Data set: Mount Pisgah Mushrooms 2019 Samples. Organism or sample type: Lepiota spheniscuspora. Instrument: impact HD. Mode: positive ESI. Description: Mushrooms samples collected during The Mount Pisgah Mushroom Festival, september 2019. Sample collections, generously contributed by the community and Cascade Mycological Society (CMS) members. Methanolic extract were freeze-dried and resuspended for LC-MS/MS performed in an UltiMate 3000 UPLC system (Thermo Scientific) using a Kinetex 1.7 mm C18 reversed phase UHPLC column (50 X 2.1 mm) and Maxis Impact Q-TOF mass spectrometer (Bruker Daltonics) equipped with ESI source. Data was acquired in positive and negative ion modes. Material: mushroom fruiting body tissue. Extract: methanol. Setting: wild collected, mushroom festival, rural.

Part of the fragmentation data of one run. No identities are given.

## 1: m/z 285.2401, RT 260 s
71.0536 3
85.0332 3
86.0662 100
87.0695 4
88.0814 10
114.0640 1
170.1326 17
184.1491 2
198.1267 2
201.1783 4

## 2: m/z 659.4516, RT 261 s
127.0052 4
185.0776 5
186.0848 15
187.0901 4
230.0784 25
231.0814 6
341.2099 100
342.2139 27
343.2168 3
612.4176 4

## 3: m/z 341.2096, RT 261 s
91.0258 4
93.0427 6
105.0420 6
127.0069 10
173.0777 4
181.0780 4
186.0882 4
253.1157 4
265.1354 4
341.2092 100

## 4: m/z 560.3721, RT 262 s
148.0363 25
333.1912 10
426.2711 13
444.2829 23
472.2773 16
474.2968 13
542.3579 29
543.3588 12
558.3556 38
560.3710 100

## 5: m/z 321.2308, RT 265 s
95.0573 4
107.0577 7
120.0544 100
121.0581 10
123.0543 5
133.0766 4
135.0554 6
179.1216 9
275.2232 6
303.2201 14

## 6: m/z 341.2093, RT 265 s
100.0833 11
127.0082 9
153.1040 25
223.1281 10
223.1883 87
224.1921 22
224.2184 10
322.2996 19
323.2996 11
341.2086 100

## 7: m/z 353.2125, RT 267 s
86.0664 64
87.0698 4
91.0240 9
105.0416 100
106.0445 6
120.0537 12
122.0701 21
204.1187 38
205.1241 6
337.1806 8

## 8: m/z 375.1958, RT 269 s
95.0554 9
105.0426 49
134.0718 100
135.0759 12
153.1037 13
223.1872 72
224.1922 17
357.2819 11
359.2090 14
375.1961 23

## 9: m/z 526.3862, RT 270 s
251.1647 24
303.1937 16
422.2984 14
440.3078 22
441.3142 9
483.3024 8
508.3744 28
509.3751 15
524.3710 13
526.3856 100

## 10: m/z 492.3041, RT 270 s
86.0667 6
104.0789 21
105.0416 2
124.9745 9
184.0531 100
185.0566 9
258.0928 2
309.2296 3
474.2977 4
492.3054 14

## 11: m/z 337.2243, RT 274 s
95.0569 5
107.0575 6
117.0434 4
119.0592 5
127.0069 8
186.0832 6
195.0800 6
294.2236 5
335.2085 100
337.2229 28

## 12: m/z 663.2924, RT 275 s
154.9870 22
173.0000 6
211.0173 6
229.0286 6
290.9869 6
335.2094 12
337.2630 100
338.2657 25
351.1742 12
369.1870 23
